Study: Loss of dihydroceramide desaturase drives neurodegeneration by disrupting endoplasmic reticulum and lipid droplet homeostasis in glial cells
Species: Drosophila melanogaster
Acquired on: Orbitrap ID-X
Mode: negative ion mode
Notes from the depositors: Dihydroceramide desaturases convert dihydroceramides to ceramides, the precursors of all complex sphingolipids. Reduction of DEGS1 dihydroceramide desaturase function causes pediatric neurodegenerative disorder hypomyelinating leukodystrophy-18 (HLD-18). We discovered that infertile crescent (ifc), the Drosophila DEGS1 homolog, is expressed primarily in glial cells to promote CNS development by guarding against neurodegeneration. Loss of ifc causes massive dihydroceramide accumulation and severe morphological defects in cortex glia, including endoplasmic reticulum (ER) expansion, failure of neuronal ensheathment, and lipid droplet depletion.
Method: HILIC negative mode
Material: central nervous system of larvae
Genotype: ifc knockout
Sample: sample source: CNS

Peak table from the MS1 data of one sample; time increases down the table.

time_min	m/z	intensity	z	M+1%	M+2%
15.04	166.957	2.7e3	-	-	-
15.04	139.051	2.5e3	-	-	-
15.04	122.024	2.2e3	-	-	-
15.04	146.036	2.0e3	-	-	-
15.04	71.014	1.9e3	-	-	-
15.04	143.071	1.8e3	-	-	-
15.07	112.004	3.6e3	-	-	-
15.10	85.029	3.1e3	-	-	-
15.10	132.057	2.3e3	-	-	-
15.10	81.046	2.0e3	-	-	-
15.10	96.045	1.8e3	-	-	-
15.13	82.030	1.6e4	-	-	-
15.13	130.051	4.3e3	-	-	-
15.13	143.035	3.4e3	-	-	-
15.13	103.015	3.3e3	-	-	-
15.13	154.026	2.4e3	-	-	-
15.13	150.056	2.0e3	-	-	-
15.13	157.949	1.9e3	-	-	-
15.13	158.082	1.8e3	-	-	-
15.17	68.014	1.7e4	-	-	-
15.17	101.024	1.1e4	-	-	-
15.17	194.906	8.0e3	-	-	-
15.17	94.992	5.4e3	-	-	-
15.17	102.056	4.2e3	-	-	-
15.17	118.041	3.8e3	-	-	-
15.17	136.040	3.6e3	-	-	-
15.17	137.035	3.6e3	-	-	-
15.17	129.039	1.9e3	-	-	-
15.20	87.045	4.8e3	-	-	-
15.20	106.041	4.2e3	-	-	-
15.20	111.056	4.1e3	-	-	-
15.20	85.029	3.5e3	-	-	-
15.20	155.046	2.2e3	-	-	-
15.20	127.897	2.0e3	-	-	-
15.23	74.994	5.4e3	-	-	-
15.23	98.024	5.0e3	-	-	-
15.23	108.020	3.5e3	-	-	-
15.23	127.051	3.3e3	-	-	-
15.23	162.031	2.2e3	-	-	-
15.23	101.036	1.8e3	-	-	-
15.26	125.900	5.2e3	-	-	-
15.26	107.025	3.9e3	-	-	-
15.26	133.041	3.8e3	-	-	-
15.26	76.970	3.6e3	-	-	-
15.26	94.030	3.1e3	-	-	-
15.26	141.030	3.1e3	-	-	-
15.26	142.041	2.6e3	-	-	-
15.26	93.035	2.4e3	-	-	-
15.26	151.051	2.2e3	-	-	-
15.29	157.052	9.6e3	-	-	-
15.29	123.056	3.8e3	-	-	-
15.29	148.051	2.8e3	-	-	-
15.29	105.046	2.8e3	-	-	-
15.29	122.025	2.4e3	-	-	-
15.33	130.087	2.3e4	1	7	-
15.33	78.959	4.7e3	-	-	-
15.33	125.036	4.1e3	-	-	-
15.33	96.009	4.0e3	-	-	-
15.33	130.051	3.9e3	-	-	-
15.33	115.040	3.1e3	-	-	-
15.33	127.015	3.0e3	-	-	-
15.33	115.051	2.4e3	-	-	-
15.33	187.097	2.3e3	-	-	-
15.36	91.030	2.0e4	-	-	-
15.36	194.906	6.2e3	-	-	-
15.36	159.031	4.2e3	-	-	-
15.36	133.041	4.1e3	-	-	-
15.36	98.967	3.7e3	-	-	-
15.36	112.040	3.6e3	-	-	-
15.36	118.041	3.5e3	-	-	-
15.36	110.025	3.2e3	-	-	-
15.36	139.051	2.8e3	-	-	-
15.36	194.869	2.7e3	-	-	-
15.36	122.036	2.6e3	-	-	-
15.36	148.061	2.0e3	-	-	-
15.36	162.067	1.8e3	-	-	-
15.39	114.936	6.4e3	-	-	-
15.42	255.229	7.3e3	-	-	-
15.42	130.051	4.1e3	-	-	-
15.42	94.001	1.9e3	-	-	-
15.42	88.988	1.8e3	-	-	-
15.45	113.036	2.0e4	-	-	-
15.45	94.030	2.9e3	-	-	-
15.45	127.051	2.7e3	-	-	-
15.45	166.957	2.4e3	-	-	-
15.45	146.025	2.3e3	-	-	-
15.49	114.936	6.7e3	-	-	-
15.49	142.051	5.8e3	-	-	-
15.49	173.494	4.5e3	-	-	-
15.49	157.123	3.9e3	-	-	-
15.49	86.025	3.9e3	-	-	-
15.49	116.927	3.2e3	-	-	-
15.49	283.259	3.1e3	-	-	-
15.52	107.934	4.6e3	-	-	-
15.52	78.959	3.8e3	-	-	-
15.52	142.041	3.1e3	-	-	-
15.52	155.046	2.5e3	-	-	-
15.52	67.030	2.3e3	-	-	-
15.55	116.934	3.3e3	-	-	-
15.55	103.015	3.0e3	-	-	-
15.55	175.960	2.1e3	-	-	-
15.58	107.025	3.9e3	-	-	-
15.58	146.036	1.8e3	-	-	-
15.61	98.025	2.4e4	-	-	-
15.61	99.019	8.7e3	-	-	-
15.61	111.020	4.8e3	-	-	-
15.61	102.020	4.8e3	-	-	-
15.61	138.031	4.7e3	-	-	-
15.61	118.041	3.7e3	-	-	-
15.61	108.045	2.8e3	-	-	-
15.61	157.949	1.9e3	-	-	-
15.65	127.051	3.4e3	-	-	-
15.65	105.046	3.3e3	-	-	-
15.65	144.020	2.6e3	-	-	-
15.65	162.031	2.5e3	-	-	-
15.68	154.942	4.3e3	-	-	-
15.68	129.056	3.7e3	-	-	-
15.68	125.035	3.4e3	-	-	-
15.68	158.036	3.4e3	-	-	-
15.68	93.035	2.5e3	-	-	-
15.68	162.067	2.2e3	-	-	-
15.71	96.009	3.4e3	-	-	-
15.71	194.869	3.0e3	-	-	-
15.71	162.982	2.9e3	-	-	-
15.71	176.961	2.8e3	-	-	-
15.71	171.103	2.8e3	-	-	-
15.71	81.046	2.2e3	-	-	-
15.71	136.077	2.1e3	-	-	-
15.71	203.834	1.8e3	-	-	-
15.74	137.035	4.2e3	-	-	-
15.74	139.051	2.7e3	-	-	-
15.74	125.024	2.1e3	-	-	-
15.78	91.030	2.1e4	-	-	-
15.78	132.057	2.7e3	-	-	-
15.78	141.030	2.6e3	-	-	-
15.78	117.046	1.9e3	-	-	-
15.81	173.495	4.6e3	-	-	-
15.81	131.036	2.1e3	-	-	-
15.84	107.934	3.8e3	-	-	-
15.87	122.036	2.1e3	-	-	-
15.90	123.056	3.5e3	-	-	-
